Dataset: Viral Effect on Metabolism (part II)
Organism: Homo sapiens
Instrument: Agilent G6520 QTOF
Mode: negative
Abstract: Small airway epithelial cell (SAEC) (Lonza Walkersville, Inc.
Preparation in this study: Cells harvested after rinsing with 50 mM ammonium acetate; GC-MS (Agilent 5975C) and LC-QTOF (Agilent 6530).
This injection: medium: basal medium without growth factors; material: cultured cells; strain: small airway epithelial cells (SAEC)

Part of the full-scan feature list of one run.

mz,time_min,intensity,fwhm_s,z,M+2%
418.252,27.06,1.7e3,28,-,-
254.023,27.06,1.7e3,88,-,-
470.256,27.06,1.5e3,30,-,-
383.121,27.06,1.2e3,83,-,-
307.011,27.06,1.2e3,5,-,-
237.092,27.06,1.2e3,40,-,-
516.305,27.06,1.1e3,8,-,-
603.346,27.06,1.0e3,47,-,-
195.033,27.08,1.5e3,21,-,-
445.283,27.08,1.4e3,22,-,-
388.133,27.08,1.2e3,58,-,-
361.192,27.09,1.4e3,39,-,-
471.267,27.09,1.3e3,11,-,-
345.088,27.11,1.8e3,145,-,-
419.265,27.11,1.6e3,20,-,-
566.316,27.13,1.2e3,34,-,-
564.348,27.13,1.2e3,12,-,-
488.284,27.13,1.1e3,18,-,-
318.148,27.14,1.5e3,152,-,-
593.339,27.14,1.2e3,11,-,-
600.377,27.14,1.1e3,29,-,-
423.097,27.14,1.0e3,15,-,-
462.282,27.16,1.1e3,22,-,-
263.040,27.18,1.4e3,14,-,-
262.075,27.19,1.8e3,125,-,-
624.398,27.19,1.3e3,6,-,-
369.105,27.19,1.1e3,9,-,-
471.274,27.19,1.1e3,23,-,-
235.109,27.19,1.0e3,14,-,-
327.015,27.21,1.7e3,53,-,-
436.279,27.21,1.2e3,13,-,-
351.094,27.24,2.2e3,194,-,-
257.928,27.24,1.1e3,35,-,-
287.047,27.26,1.2e3,58,-,-
236.174,27.26,1.0e3,5,-,-
312.987,27.29,2.7e3,280,-,-
489.292,27.29,1.7e3,11,-,-
291.100,27.31,1.4e3,9,-,-
415.271,27.31,1.1e3,33,-,-
202.055,27.33,2.9e3,79,-,-
268.157,27.34,1.2e3,22,-,-
271.080,27.36,2.1e3,71,-,-
446.279,27.36,1.2e3,9,-,-
263.107,27.36,1.2e3,9,-,-
365.109,27.38,1.9e3,194,-,-
178.985,27.38,1.2e3,64,-,-
168.966,27.39,1.0e3,20,-,-
625.386,27.41,1.1e3,13,-,-
145.035,27.41,1.0e3,12,-,-
365.230,27.43,2.2e3,23,-,-
344.999,27.44,1.9e3,47,-,-
132.997,27.46,2.1e3,173,-,-
419.263,27.46,1.1e3,6,-,-
489.297,27.48,1.3e3,16,-,-
237.095,27.48,1.1e3,8,-,-
313.988,27.48,1.0e3,19,-,-
171.138,27.49,2.3e3,55,-,-
195.034,27.49,1.5e3,25,-,-
263.102,27.49,1.1e3,12,-,-
276.223,27.51,1.3e3,24,-,-
134.973,27.51,1.1e3,33,-,-
420.253,27.51,1.0e3,22,-,-
463.292,27.53,1.9e3,32,-,-
341.027,27.54,1.1e3,6,-,-
457.286,27.54,9.9e2,34,-,-
624.394,27.56,9.9e2,8,-,-
180.995,27.58,1.9e3,60,-,-
334.144,27.59,1.3e3,43,-,-
419.258,27.59,1.0e3,8,-,-
475.305,27.61,1.7e3,12,-,-
210.924,27.61,1.7e3,37,-,-
352.038,27.61,1.5e3,45,-,-
446.274,27.61,1.1e3,26,-,-
337.233,27.63,1.5e3,17,-,-
352.091,27.63,1.1e3,22,-,-
474.282,27.63,1.1e3,8,-,-
236.173,27.64,1.0e3,5,-,-
377.191,27.66,1.0e3,38,-,-
225.079,27.68,1.6e3,12,-,-
350.109,27.68,1.3e3,47,-,-
462.286,27.68,1.1e3,21,-,-
220.066,27.71,1.6e3,26,-,-
402.995,27.71,9.9e2,60,-,-
326.022,27.73,1.1e3,65,-,-
430.976,27.76,1.6e3,13,-,-
565.327,27.76,1.2e3,56,-,-
168.964,27.76,1.0e3,50,-,-
195.035,27.78,1.5e3,66,-,-
474.281,27.81,1.1e3,12,-,-
356.995,27.81,1.1e3,57,-,-
225.077,27.83,1.5e3,27,-,-
489.294,27.83,1.2e3,6,-,-
347.007,27.83,9.9e2,18,-,-
391.243,27.84,1.4e3,26,-,-
194.935,27.86,2.7e3,9,-,-
176.930,27.86,1.1e3,104,-,-
460.306,27.88,1.0e3,15,-,-
254.019,27.91,1.2e3,11,-,-
276.049,27.91,1.1e3,24,-,-
248.051,27.93,1.2e3,18,-,-
489.297,27.94,1.2e3,34,-,-
316.063,27.94,1.1e3,99,-,-
236.176,27.94,1.1e3,13,-,-
208.934,27.96,2.1e3,46,-,-
397.141,27.98,1.0e3,10,-,-
261.058,28.04,1.4e3,77,-,-
694.955,28.06,1.9e3,166,-,-
365.246,28.08,1.4e3,9,-,-
263.045,28.09,1.6e3,17,-,-
248.055,28.09,1.2e3,8,-,-
417.264,28.09,9.9e2,6,-,-
258.921,28.11,2.3e3,117,-,-
463.293,28.11,1.5e3,12,-,-
271.082,28.13,2.3e3,35,-,-
344.997,28.13,1.8e3,35,-,-
263.042,28.13,1.7e3,41,-,-
210.926,28.14,1.6e3,10,-,-
288.913,28.14,1.1e3,20,-,-
350.112,28.14,1.0e3,13,-,-
435.280,28.16,1.8e3,41,-,-
261.127,28.16,1.1e3,30,-,-
418.252,28.18,1.2e3,55,-,-
476.324,28.18,1.1e3,19,-,-
194.937,28.21,2.5e3,31,-,-
271.080,28.21,2.1e3,25,-,-
254.021,28.21,1.0e3,24,-,-
307.011,28.23,1.7e3,86,-,-
255.024,28.23,1.6e3,113,-,-
334.141,28.24,1.1e3,7,-,-
605.998,28.24,1.1e3,94,-,-
266.149,28.26,1.0e3,10,-,-
291.102,28.28,1.7e3,52,-,-
474.283,28.28,1.0e3,17,-,-
196.904,28.29,1.0e3,7,-,-
327.016,28.31,2.5e3,182,-,-
286.048,28.31,1.4e3,27,-,-
463.288,28.31,1.3e3,16,1,-
286.101,28.33,1.6e3,84,-,-
334.144,28.34,1.0e3,18,-,-
191.021,28.36,2.0e3,103,-,-
352.037,28.36,1.5e3,37,-,-
268.155,28.36,1.1e3,98,-,-
220.065,28.38,1.7e3,123,-,-
417.268,28.38,1.1e3,20,-,-
210.926,28.39,2.1e3,24,-,-
383.122,28.39,1.1e3,34,-,-
215.036,28.43,1.5e3,88,-,-
334.147,28.43,1.0e3,10,-,-
365.264,28.44,1.1e3,6,-,-
275.106,28.46,2.3e3,214,-,-
263.042,28.48,1.8e3,10,-,-
361.192,28.48,1.2e3,89,-,-
248.052,28.49,1.4e3,27,-,-
130.995,28.49,1.4e3,8,-,-
404.236,28.51,1.1e3,8,-,-
391.240,28.53,1.4e3,52,-,-
365.248,28.53,1.3e3,14,-,-
476.322,28.54,1.1e3,13,-,-
391.245,28.54,1.0e3,8,-,-
271.083,28.56,2.1e3,10,-,-
276.049,28.56,1.0e3,23,-,-
176.980,28.58,1.0e3,38,-,-
208.935,28.59,2.6e3,116,-,-
383.118,28.61,1.1e3,43,-,-
286.912,28.63,2.5e3,165,-,-
489.302,28.63,1.0e3,12,-,-
591.334,28.64,1.3e3,69,-,-
194.938,28.66,2.3e3,15,-,-
225.078,28.66,1.7e3,59,-,-
336.898,28.68,1.8e3,81,-,-
352.856,28.68,1.0e3,71,-,-
448.264,28.69,1.5e3,30,-,-
356.993,28.69,1.1e3,77,-,-
402.995,28.69,1.0e3,85,-,-
253.072,28.73,3.4e3,138,1,-
211.065,28.73,1.4e3,95,-,-
261.125,28.74,1.1e3,68,-,-
418.257,28.74,1.1e3,10,-,-
592.330,28.78,1.1e3,71,-,-
365.253,28.78,1.1e3,12,-,-
352.036,28.79,1.4e3,18,-,-
423.097,28.79,9.9e2,14,-,-
210.923,28.81,1.9e3,16,-,-
195.034,28.81,1.2e3,36,-,-
475.295,28.81,1.1e3,9,-,-
192.904,28.81,1.0e3,52,-,-
237.092,28.83,1.7e3,100,-,-
365.112,28.83,1.4e3,9,-,-
435.279,28.83,1.4e3,30,-,-
476.328,28.83,1.1e3,6,-,-
263.043,28.84,1.9e3,37,-,-
261.058,28.84,1.5e3,25,-,-
269.247,28.84,1.0e3,41,-,-
194.983,28.86,1.2e3,36,-,-
271.080,28.88,2.0e3,14,-,-
180.993,28.89,2.2e3,122,-,-
248.050,28.89,1.4e3,27,-,-
361.192,28.89,1.1e3,27,-,-
194.937,28.91,2.3e3,21,-,-
248.055,28.91,1.4e3,6,-,-
417.267,28.91,1.3e3,54,-,-
475.299,28.91,1.2e3,39,-,-
476.318,28.91,9.9e2,16,-,-
61.989,28.94,2.1e3,182,-,-
291.100,28.96,1.7e3,45,-,-
255.025,28.96,1.7e3,33,-,-
263.103,28.96,1.3e3,15,-,-
263.040,28.97,1.9e3,6,-,-
418.250,28.97,1.1e3,11,-,-
369.100,28.97,1.0e3,9,-,-
476.326,28.99,9.9e2,7,-,-
463.288,29.01,1.3e3,31,-,-
365.244,29.01,1.1e3,10,-,-
191.020,29.02,1.8e3,62,-,-
254.137,29.02,1.0e3,24,-,-
205.054,29.04,2.2e3,71,-,-
271.084,29.04,2.2e3,9,-,-
271.025,29.04,1.8e3,6,-,-
248.050,29.04,1.5e3,8,-,-
286.047,29.04,1.4e3,81,-,-
129.092,29.04,1.1e3,106,-,-
287.045,29.04,1.1e3,37,-,-
276.048,29.04,1.0e3,34,-,-
262.076,29.07,1.3e3,7,-,-
192.070,29.09,1.5e3,90,-,-
210.926,29.09,1.5e3,24,-,-
183.008,29.09,1.0e3,57,-,-
171.138,29.14,2.5e3,122,-,-
248.047,29.14,1.5e3,7,-,-
352.036,29.16,1.4e3,22,-,-
418.249,29.17,1.1e3,50,-,-
423.095,29.17,1.1e3,61,-,-
334.144,29.19,1.3e3,18,-,-
391.239,29.19,9.9e2,26,-,-
262.073,29.21,1.5e3,9,-,-
156.951,29.21,1.4e3,10,-,-
186.974,29.22,1.6e3,56,-,-
274.053,29.24,2.6e3,187,-,-
530.965,29.24,9.9e2,81,-,-
271.083,29.26,2.1e3,50,-,-
388.815,29.26,1.0e3,17,-,-
230.989,29.27,3.4e3,45,-,-
115.076,29.27,1.6e3,178,-,-
365.256,29.27,1.4e3,30,-,-
293.177,29.27,1.2e3,43,-,-
288.910,29.29,1.2e3,74,-,-
291.097,29.29,1.1e3,8,-,-
130.993,29.31,1.9e3,120,-,-
116.073,29.31,1.2e3,181,-,-
156.948,29.32,1.8e3,16,-,-
344.992,29.34,1.6e3,32,-,-
448.264,29.36,1.3e3,27,-,-
957.970,29.36,1.2e3,118,-,-
205.054,29.37,1.8e3,55,-,-
435.276,29.37,1.4e3,35,-,-
366.053,29.37,1.2e3,100,-,-
234.922,29.37,1.1e3,21,-,-
269.044,29.37,1.1e3,79,-,-
194.936,29.39,2.0e3,35,-,-
196.996,29.41,1.7e3,20,-,-
255.026,29.44,1.8e3,50,-,-
233.924,29.44,1.3e3,30,-,-
194.985,29.44,1.2e3,13,-,-
134.973,29.44,1.1e3,57,-,-
269.248,29.44,1.0e3,15,-,-
132.997,29.46,1.8e3,44,-,-
237.091,29.46,1.5e3,33,-,-
463.290,29.46,1.0e3,22,-,-
330.985,29.47,3.4e3,99,-,-
234.924,29.49,1.2e3,33,-,-
334.141,29.49,1.1e3,15,-,-
706.993,29.51,1.0e3,122,-,-
1176.235,29.52,3.3e3,140,-,-
225.079,29.52,1.7e3,38,-,-
210.923,29.52,1.4e3,15,-,-
276.049,29.52,1.0e3,33,-,-
263.042,29.54,2.0e3,25,-,-
271.027,29.54,2.0e3,46,-,-
211.064,29.54,1.8e3,71,-,-
269.248,29.54,1.3e3,30,-,-
253.217,29.56,2.1e3,182,-,-
286.102,29.56,1.7e3,90,-,-
234.049,29.56,1.3e3,107,-,-
291.098,29.56,1.3e3,8,-,-
480.969,29.56,1.3e3,113,-,-
1041.040,29.57,1.5e3,65,-,-
275.221,29.57,1.3e3,12,-,-
341.029,29.59,1.6e3,127,-,-
135.971,29.59,1.1e3,57,-,-
194.983,29.61,1.1e3,26,-,-
318.148,29.62,1.3e3,50,-,-
997.013,29.62,1.1e3,90,-,-
254.022,29.64,1.1e3,37,-,-
195.038,29.66,1.2e3,10,-,-
448.269,29.67,1.1e3,24,-,-
1034.991,29.69,1.6e3,120,-,-
211.067,29.69,1.0e3,8,-,-
325.184,29.71,1.3e3,104,-,-
157.123,29.72,3.4e3,195,-,-
334.145,29.72,1.2e3,13,-,-
237.093,29.76,1.4e3,15,-,-
233.922,29.76,1.2e3,7,-,-
780.028,29.76,1.0e3,158,-,-
156.948,29.77,1.7e3,25,-,-
345.087,29.77,1.5e3,44,-,-
194.056,29.77,1.1e3,29,-,-
316.065,29.77,1.1e3,30,-,-
337.235,29.79,1.7e3,112,-,-
365.257,29.79,1.2e3,15,-,-
180.992,29.81,2.2e3,13,-,-
261.057,29.81,1.6e3,65,-,-
744.952,29.81,1.6e3,87,-,-
210.926,29.81,1.6e3,32,-,-
183.007,29.81,1.2e3,22,-,-
233.924,29.81,1.1e3,17,-,-
344.987,29.82,2.0e3,24,-,-
202.054,29.84,1.9e3,34,-,-
940.001,29.84,1.8e3,94,-,-
291.101,29.84,1.4e3,42,-,-
463.284,29.86,1.1e3,17,-,-
215.036,29.87,1.7e3,73,-,-
132.936,29.87,1.4e3,61,-,-
1177.238,29.87,1.2e3,139,-,-
156.952,29.87,1.2e3,13,-,-
352.036,29.89,1.5e3,38,-,-
262.075,29.89,1.5e3,47,-,-
284.268,29.91,3.0e3,190,-,-
292.891,29.91,1.7e3,17,-,-
116.999,29.91,1.2e3,27,-,-
361.189,29.91,1.1e3,13,-,-
241.217,29.92,2.0e3,186,-,-
293.177,29.92,9.9e2,34,-,-
196.994,29.94,1.3e3,25,-,-
605.997,29.94,1.2e3,50,-,-
463.291,29.96,1.0e3,7,-,-
955.972,29.97,3.1e3,145,-,-
334.144,29.97,1.0e3,9,-,-
297.151,29.99,1.0e3,8,-,-
271.098,30.04,2.7e3,6,-,-
394.997,30.04,2.3e3,6,-,-
444.998,30.04,1.9e3,6,-,-
327.035,30.04,1.8e3,6,-,-
744.991,30.04,1.6e3,6,1,-
215.049,30.04,1.6e3,6,-,-
313.006,30.04,1.6e3,4,-,-
345.109,30.04,1.5e3,6,-,-
220.078,30.04,1.4e3,6,-,-
397.155,30.04,1.0e3,6,-,-
339.053,30.06,2.6e3,6,1,-
274.070,30.06,2.2e3,6,-,-
181.003,30.06,2.1e3,6,-,-
131.002,30.06,1.9e3,6,-,-
155.957,30.06,1.7e3,6,-,-
211.078,30.06,1.6e3,6,-,-
237.105,30.06,1.5e3,6,-,-
644.991,30.06,1.3e3,6,-,-
459.334,30.06,1.3e3,6,-,-
390.273,30.06,1.2e3,6,-,-
473.311,30.06,1.2e3,5,-,-
755.495,30.06,1.1e3,5,1,-
195.048,30.06,1.1e3,6,-,-
117.007,30.06,1.1e3,6,-,-
165.031,30.07,2.8e3,6,-,-
286.928,30.07,2.5e3,6,-,-
581.399,30.07,2.2e3,6,-,-
292.908,30.07,1.8e3,6,-,-
171.150,30.07,1.8e3,6,-,-
205.067,30.07,1.6e3,6,-,-
352.058,30.07,1.4e3,6,-,-
253.087,30.09,3.0e3,6,-,-
263.055,30.09,1.9e3,5,-,-
225.093,30.09,1.8e3,6,-,-
174.071,30.09,1.6e3,6,-,-
192.082,30.09,1.4e3,6,-,-
291.117,30.09,1.3e3,6,-,-
334.164,30.09,1.2e3,6,-,-
120.026,30.09,1.2e3,6,-,-
275.235,30.09,1.1e3,6,-,-
318.166,30.09,1.0e3,6,-,-
121.037,30.11,3.0e3,6,-,-
208.948,30.11,2.2e3,6,-,-
380.997,30.11,2.0e3,6,-,-
194.950,30.11,1.9e3,5,-,-
494.992,30.11,1.5e3,6,-,-
262.091,30.11,1.5e3,4,-,-
414.276,30.11,1.3e3,6,-,-
844.991,30.11,1.0e3,6,-,-
115.084,30.11,1.0e3,6,-,-
165.020,30.16,2.5e3,26,-,-
407.278,30.16,1.9e3,72,-,-
304.169,30.16,1.0e3,48,-,-
449.286,30.16,9.9e2,21,-,-
334.142,30.17,1.2e3,54,-,-
383.118,30.17,1.0e3,8,-,-
121.029,30.19,2.9e3,132,-,-
434.292,30.19,1.4e3,32,-,-
293.177,30.21,1.1e3,24,-,-
581.367,30.22,2.1e3,114,-,-
248.052,30.22,1.3e3,8,-,-
191.020,30.22,1.1e3,50,-,-
